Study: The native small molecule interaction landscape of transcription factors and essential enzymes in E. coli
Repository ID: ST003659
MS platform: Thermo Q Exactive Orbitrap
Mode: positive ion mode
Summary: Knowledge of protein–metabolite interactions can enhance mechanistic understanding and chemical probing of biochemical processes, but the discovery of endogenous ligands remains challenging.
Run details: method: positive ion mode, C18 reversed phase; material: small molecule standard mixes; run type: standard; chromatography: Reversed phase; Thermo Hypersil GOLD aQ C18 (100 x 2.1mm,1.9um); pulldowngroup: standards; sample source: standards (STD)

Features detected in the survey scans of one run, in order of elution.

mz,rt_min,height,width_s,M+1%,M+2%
347.078,0.65,8.8e4,4,-,-
385.057,0.65,7.9e4,4,-,-
367.017,0.65,7.5e4,4,-,-
270.976,0.65,7.5e4,6,-,-
299.020,0.65,7.4e4,3,-,-
291.070,0.65,6.6e4,5,-,-
300.975,0.65,6.3e4,10,-,-
311.918,0.65,4.6e4,13,-,-
317.029,0.65,4.3e4,6,-,-
239.004,0.65,4.2e4,14,-,-
154.947,0.65,4.1e4,16,-,-
165.938,0.66,2.1e5,28,-,-
290.962,0.66,2.1e5,8,-,-
409.023,0.66,1.3e5,6,-,-
386.987,0.66,1.0e5,6,-,-
362.908,0.66,7.9e4,10,-,-
152.951,0.66,7.8e4,21,-,-
187.002,0.66,7.6e4,31,-,-
415.197,0.66,6.7e4,8,-,-
357.025,0.66,6.6e4,5,-,-
306.906,0.66,6.4e4,23,-,-
262.985,0.66,6.1e4,15,-,-
182.902,0.66,6.0e4,30,-,-
190.873,0.66,3.8e4,64,-,-
207.876,0.66,3.7e4,41,-,-
204.980,0.66,3.6e4,13,-,-
290.926,0.66,3.6e4,24,-,-
570.416,0.66,3.5e4,4,-,-
385.979,0.66,3.3e4,4,-,-
457.848,0.66,2.8e4,13,-,-
311.313,0.66,2.4e4,19,-,-
308.972,0.68,2.1e5,7,-,-
173.022,0.68,2.0e5,18,-,-
218.869,0.68,1.1e5,75,-,-
246.862,0.68,1.0e5,23,-,-
341.916,0.68,9.4e4,23,-,-
279.011,0.68,9.3e4,6,-,-
249.004,0.68,7.1e4,25,-,-
276.910,0.68,5.1e4,22,-,-
297.021,0.68,4.7e4,6,-,-
185.042,0.68,4.7e4,8,-,-
262.878,0.68,4.5e4,29,-,-
165.007,0.68,4.4e4,25,-,-
196.920,0.68,4.2e4,60,-,-
202.873,0.68,3.9e4,35,-,-
190.964,0.68,3.6e4,21,-,-
230.994,0.68,3.5e4,20,-,-
272.980,0.68,2.9e4,7,-,-
307.965,0.68,2.7e4,4,-,-
173.962,0.70,2.4e5,12,-,-
191.820,0.70,1.8e5,5,-,-
347.156,0.70,1.6e5,6,-,-
329.976,0.70,1.2e5,4,-,-
254.113,0.70,1.1e5,4,-,-
160.953,0.70,9.7e4,102,-,-
446.913,0.70,9.3e4,5,-,-
230.102,0.70,8.0e4,3,-,-
158.974,0.70,7.2e4,39,-,-
349.035,0.70,7.1e4,5,-,-
212.092,0.70,6.8e4,4,-,-
159.946,0.70,6.6e4,42,-,-
261.977,0.70,5.4e4,12,-,-
244.973,0.70,4.9e4,17,-,-
172.989,0.70,4.5e4,14,-,-
180.962,0.70,4.4e4,25,-,-
236.984,0.70,3.7e4,21,-,-
265.014,0.70,2.9e4,17,-,-
213.001,0.70,2.9e4,6,-,-
170.990,0.70,2.3e4,47,-,-
300.983,0.71,1.9e5,6,-,-
239.013,0.71,1.8e5,6,-,-
151.039,0.71,1.3e5,6,-,-
248.968,0.71,1.1e5,100,-,-
346.988,0.71,1.1e5,5,-,-
211.018,0.71,9.3e4,6,-,-
194.974,0.71,8.3e4,5,-,-
272.989,0.71,8.3e4,8,-,-
267.008,0.71,7.6e4,6,-,-
282.972,0.71,7.1e4,5,-,-
243.044,0.71,7.0e4,5,-,-
222.969,0.71,6.8e4,6,-,-
257.023,0.71,6.0e4,6,-,-
268.974,0.71,6.0e4,5,-,-
356.948,0.71,5.7e4,6,-,-
229.029,0.71,5.7e4,5,-,-
164.985,0.71,5.5e4,31,-,-
386.909,0.71,5.4e4,6,-,-
178.979,0.71,5.3e4,5,-,-
201.865,0.71,4.0e4,71,-,-
213.959,0.71,3.9e4,100,-,-
183.023,0.71,3.8e4,6,-,-
291.966,0.71,3.5e4,6,-,-
191.881,0.71,3.4e4,39,-,-
201.018,0.71,3.2e4,5,-,-
249.967,0.71,3.2e4,9,-,-
220.016,0.71,3.0e4,23,-,-
295.999,0.71,3.0e4,4,-,-
254.844,0.71,2.7e4,26,-,-
175.018,0.71,2.7e4,48,-,-
285.995,0.73,2.3e5,4,-,-
271.039,0.73,3.8e4,6,-,-
164.948,0.73,2.0e4,49,-,-
374.980,0.75,1.3e5,5,-,-
176.043,0.75,7.6e4,6,-,-
253.986,0.75,6.8e4,6,-,-
291.028,0.75,5.4e4,6,-,-
155.058,0.75,5.1e4,4,-,-
319.965,0.75,4.4e4,5,-,-
266.938,0.75,2.4e4,64,-,-
259.962,0.76,2.5e5,5,-,-
273.019,0.76,2.3e5,5,-,-
319.007,0.76,1.9e5,5,-,-
242.959,0.76,1.7e5,6,-,-
333.981,0.76,1.7e5,5,-,-
238.964,0.76,1.7e5,6,-,-
287.993,0.76,1.6e5,6,-,-
153.018,0.76,1.4e5,6,-,-
297.009,0.76,1.4e5,5,-,-
412.981,0.76,1.3e5,5,-,-
241.950,0.76,1.3e5,5,-,-
315.988,0.76,1.1e5,6,-,-
388.889,0.76,1.1e5,7,-,-
245.024,0.76,1.1e5,5,-,-
212.997,0.76,1.0e5,5,-,-
448.893,0.76,9.8e4,5,-,-
397.035,0.76,9.4e4,4,-,-
309.022,0.76,9.2e4,6,-,-
244.997,0.76,8.9e4,6,-,-
408.947,0.76,8.7e4,5,-,-
265.030,0.76,8.6e4,5,-,-
394.970,0.76,8.4e4,3,-,-
322.974,0.76,6.7e4,5,-,-
348.943,0.76,6.3e4,6,-,-
347.960,0.76,6.1e4,5,-,-
222.953,0.76,5.8e4,6,-,-
341.012,0.76,5.8e4,6,-,-
300.966,0.76,5.6e4,5,-,-
323.001,0.76,5.5e4,5,-,-
357.012,0.76,5.2e4,5,-,-
227.013,0.76,5.0e4,4,-,-
400.980,0.76,4.8e4,5,-,-
287.957,0.76,4.7e4,6,-,-
361.976,0.76,4.7e4,6,-,-
301.972,0.76,4.6e4,5,-,-
305.000,0.76,4.4e4,5,-,-
369.026,0.76,4.2e4,4,-,-
392.990,0.76,4.1e4,4,-,-
387.881,0.76,3.9e4,6,-,-
185.043,0.76,3.8e4,19,-,-
226.986,0.76,3.7e4,4,-,-
311.017,0.76,3.7e4,5,-,-
172.033,0.76,3.6e4,45,-,-
278.936,0.76,3.5e4,4,-,-
334.989,0.76,3.4e4,5,-,-
376.939,0.76,3.3e4,4,-,-
278.981,0.76,3.1e4,4,-,-
408.910,0.76,2.9e4,4,-,-
419.908,0.76,2.4e4,4,-,-
433.209,0.78,6.3e4,9,-,-
370.879,0.78,3.0e4,5,-,-
196.126,0.78,2.2e4,96,-,-
206.995,0.82,2.9e4,72,-,-
192.980,0.82,1.6e4,35,-,-
284.894,0.84,5.2e4,52,-,-
332.858,0.84,4.2e4,25,-,-
236.878,0.84,4.0e4,88,-,-
220.884,0.84,3.6e4,77,-,-
408.788,0.84,3.4e4,51,-,-
218.020,0.84,2.7e4,13,-,-
219.876,0.84,2.7e4,95,-,-
169.061,0.84,2.5e4,5,-,-
189.992,0.84,1.8e4,56,-,-
208.883,0.85,7.3e4,90,-,-
274.897,0.85,5.9e4,92,-,-
189.978,0.85,4.8e4,82,-,-
263.876,0.85,3.2e4,31,-,-
220.956,0.85,2.9e4,22,-,-
269.113,0.87,1.5e5,4,-,-
248.901,0.87,5.4e4,93,-,-
327.864,0.87,4.5e4,91,-,-
223.606,0.87,4.3e4,5,-,-
230.613,0.87,4.1e4,10,-,-
363.790,0.87,3.4e4,36,-,-
203.881,0.87,2.5e4,61,-,-
225.886,0.87,2.2e4,68,-,-
296.900,0.87,2.2e4,24,-,-
179.880,0.87,2.1e4,63,-,-
195.027,0.87,2.0e4,60,-,-
274.851,0.87,1.9e4,64,-,-
249.042,0.87,1.9e4,54,-,-
201.018,0.87,1.8e4,25,-,-
272.855,0.89,5.9e4,86,-,-
176.985,0.89,5.6e4,74,-,-
197.891,0.89,3.6e4,74,-,-
279.918,0.89,3.3e4,94,-,-
183.949,0.89,3.3e4,58,-,-
286.871,0.89,2.9e4,28,-,-
295.921,0.89,2.6e4,96,-,-
284.884,0.89,2.5e4,69,-,-
336.895,0.89,1.7e4,65,-,-
295.892,0.91,1.2e5,68,-,-
160.133,0.91,9.8e4,6,-,-
268.934,0.91,4.7e4,89,-,-
174.029,0.91,2.1e4,89,-,-
383.811,0.91,2.0e4,58,-,-
160.181,0.91,1.8e4,59,-,-
282.884,0.93,2.4e5,65,-,-
258.902,0.93,1.5e5,77,-,-
192.972,0.93,1.0e5,104,-,-
309.908,0.93,6.9e4,94,-,-
191.000,0.93,6.1e4,76,-,-
422.804,0.93,3.7e4,67,-,-
295.929,0.93,3.1e4,22,-,-
609.814,0.93,2.6e4,34,-,-
250.894,0.93,2.6e4,89,-,-
519.241,0.93,2.2e4,89,-,-
175.097,0.93,1.9e4,84,-,-
281.912,0.94,1.9e5,101,-,-
238.943,0.94,1.6e5,76,-,-
178.964,0.94,8.9e4,98,-,-
352.847,0.94,4.7e4,58,-,-
217.032,0.94,3.8e4,10,-,-
381.801,0.94,3.4e4,70,-,-
240.939,0.94,3.4e4,70,-,-
281.887,0.94,2.8e4,72,-,-
213.002,0.94,2.7e4,8,-,-
264.910,0.94,2.6e4,22,-,-
272.917,0.94,2.3e4,84,-,-
441.298,0.94,2.2e4,32,-,-
345.335,0.94,2.1e4,89,-,-
198.854,0.94,1.9e4,64,-,-
299.879,0.94,1.7e4,63,-,-
241.955,0.96,3.9e4,11,-,-
393.850,0.96,2.1e4,46,-,-
173.029,0.98,2.5e5,158,-,-
221.092,0.98,3.6e4,8,-,-
157.018,0.98,3.5e4,97,-,-
441.177,1.00,5.4e4,8,-,-
352.981,1.02,8.3e4,4,-,-
235.040,1.04,2.1e5,7,-,-
212.997,1.04,1.2e5,5,-,-
226.987,1.04,9.3e4,5,-,-
217.029,1.04,8.6e4,5,-,-
287.993,1.04,8.1e4,7,-,-
259.962,1.04,7.8e4,7,-,-
330.933,1.04,7.6e4,5,-,-
281.027,1.04,7.5e4,5,-,-
245.982,1.04,7.3e4,5,-,-
274.968,1.04,7.2e4,5,-,-
231.008,1.04,7.1e4,5,-,-
292.978,1.04,7.1e4,7,-,-
251.003,1.04,7.0e4,5,-,-
291.012,1.04,6.9e4,7,-,-
260.970,1.04,6.5e4,5,-,-
338.980,1.04,6.1e4,4,-,-
305.986,1.04,5.8e4,5,-,-
360.894,1.04,5.7e4,5,-,-
245.024,1.04,5.5e4,5,-,-
255.968,1.04,5.2e4,3,-,-
215.972,1.04,5.1e4,5,-,-
313.017,1.04,5.0e4,5,-,-
263.017,1.04,4.7e4,5,-,-
259.998,1.04,4.0e4,5,-,-
180.958,1.04,3.9e4,5,-,-
380.952,1.04,3.8e4,4,-,-
240.964,1.04,3.7e4,5,-,-
244.997,1.04,3.6e4,5,-,-
373.902,1.04,3.6e4,5,-,-
241.951,1.04,3.5e4,4,-,-
241.962,1.04,3.4e4,5,-,-
295.006,1.04,3.4e4,7,-,-
262.970,1.04,3.0e4,5,-,-
319.965,1.04,2.8e4,7,-,-
248.988,1.04,2.7e4,4,-,-
222.953,1.04,2.6e4,4,-,-
232.930,1.04,2.5e4,5,-,-
333.981,1.04,2.4e4,5,-,-
157.050,1.04,2.3e4,5,-,-
302.938,1.04,2.3e4,4,-,-
333.957,1.04,2.3e4,7,-,-
237.035,1.04,2.2e4,5,-,-
347.972,1.04,2.2e4,4,-,-
420.897,1.04,2.0e4,4,-,-
205.029,1.04,1.9e4,10,-,-
204.016,1.04,1.9e4,61,-,-
160.013,1.07,3.4e4,89,-,-
223.118,1.07,2.7e4,97,-,-
362.872,1.07,2.1e4,63,-,-
222.932,1.07,2.1e4,52,-,-
180.888,1.09,3.4e4,64,-,-
226.923,1.09,2.6e4,46,-,-
196.933,1.11,4.2e4,59,-,-
368.892,1.11,4.1e4,34,-,-
502.846,1.11,2.4e4,30,-,-
237.935,1.15,7.8e4,51,-,-
251.951,1.15,7.8e4,85,-,-
222.961,1.15,7.0e4,53,-,-
234.952,1.15,6.6e4,80,-,-
570.713,1.15,6.4e4,65,-,-
265.930,1.15,6.2e4,64,-,-
199.097,1.15,5.0e4,11,-,-
205.012,1.15,4.5e4,116,-,-
340.897,1.15,3.9e4,37,-,-
383.866,1.15,2.7e4,57,-,-
271.910,1.15,2.7e4,63,-,-
257.905,1.15,2.5e4,79,-,-
401.822,1.15,2.4e4,35,-,-
200.083,1.15,2.1e4,13,-,-
309.900,1.15,2.1e4,94,-,-
494.717,1.15,2.0e4,61,-,-
313.848,1.15,1.7e4,59,-,-
269.284,1.16,4.3e4,113,-,-
190.996,1.16,3.5e4,65,-,-
188.127,1.16,2.2e4,8,-,-
302.905,1.18,9.6e4,66,-,-
397.845,1.18,6.8e4,51,-,-
194.966,1.18,1.6e4,24,-,-
168.925,1.20,4.7e4,91,-,-
228.940,1.20,3.9e4,52,-,-
267.897,1.22,1.2e5,75,-,-
181.987,1.22,1.0e5,75,-,-
280.905,1.22,8.7e4,68,-,-
172.993,1.22,7.8e4,57,-,-
276.874,1.22,5.8e4,67,-,-
248.879,1.22,3.9e4,72,-,-
253.881,1.22,3.7e4,63,-,-
174.985,1.22,3.7e4,49,-,-
162.969,1.22,2.9e4,56,-,-
222.975,1.22,2.4e4,57,-,-
204.009,1.22,2.2e4,63,-,-
372.869,1.22,2.0e4,36,-,-
213.923,1.22,2.0e4,51,-,-
250.956,1.22,2.0e4,51,-,-
265.902,1.22,1.9e4,63,-,-
223.931,1.22,1.8e4,59,-,-
471.796,1.22,1.7e4,40,-,-
198.985,1.24,1.4e5,88,-,-
496.713,1.24,7.1e4,78,16,-
186.936,1.24,3.2e4,67,-,-
220.004,1.24,2.2e4,55,-,-
568.718,1.24,2.0e4,50,-,-
345.346,1.24,1.8e4,65,-,-
190.000,1.24,1.7e4,44,-,-
212.964,1.24,1.7e4,23,-,-
426.799,1.26,4.1e4,54,-,-
299.295,1.26,3.3e4,131,-,-
184.970,1.26,3.0e4,52,-,-
588.724,1.26,2.3e4,40,-,-
167.972,1.26,2.1e4,63,-,-
315.913,1.26,2.0e4,60,-,-
217.988,1.26,1.8e4,49,-,-
177.957,1.28,1.2e5,78,-,-
227.939,1.28,8.8e4,70,-,-
531.800,1.28,5.2e4,33,-,-
158.017,1.28,3.9e4,98,-,-
226.894,1.28,3.6e4,68,-,-
214.931,1.28,3.4e4,57,-,-
439.844,1.28,3.1e4,94,-,-
213.001,1.28,2.5e4,48,-,-
234.900,1.28,2.1e4,89,-,-
371.102,1.28,1.7e4,61,-,-
308.900,1.29,1.4e5,100,-,-
257.248,1.29,2.6e4,79,-,-
260.879,1.29,2.5e4,57,-,-
165.015,1.29,2.0e4,88,-,-
231.040,1.29,2.0e4,58,-,-
408.027,1.29,1.7e4,59,-,-
266.889,1.31,2.1e4,54,-,-
387.816,1.31,1.8e4,24,-,-
514.723,1.31,1.7e4,17,-,-
254.889,1.33,2.7e4,80,-,-
201.923,1.35,3.4e4,75,-,-
298.140,1.37,3.9e4,7,-,-
539.210,1.41,1.4e5,4,-,-
253.986,1.41,5.4e4,7,-,-
243.957,1.41,3.2e4,6,-,-
402.042,1.41,2.5e4,4,-,-
270.109,1.42,1.9e5,6,-,-
292.091,1.42,1.5e5,7,-,-
308.065,1.42,1.0e5,4,-,-
225.991,1.42,4.3e4,6,-,-
155.058,1.42,3.7e4,7,-,-
324.028,1.42,3.3e4,6,-,-
276.117,1.42,2.8e4,7,-,-
371.228,1.42,2.0e4,91,-,-
176.043,1.42,1.9e4,6,-,-
306.017,1.42,1.7e4,4,-,-
263.993,1.44,1.8e5,7,-,-
259.998,1.44,1.5e5,7,-,-
263.034,1.44,1.4e5,7,-,-
249.019,1.44,1.3e5,18,-,-
269.014,1.44,1.3e5,7,-,-
260.970,1.44,1.3e5,7,-,-
245.024,1.44,1.2e5,6,-,-
245.982,1.44,8.9e4,6,-,-
292.978,1.44,8.4e4,6,-,-
295.006,1.44,8.2e4,7,-,-
263.017,1.44,5.5e4,6,-,-
274.967,1.44,5.3e4,6,-,-
232.975,1.44,5.3e4,8,-,-
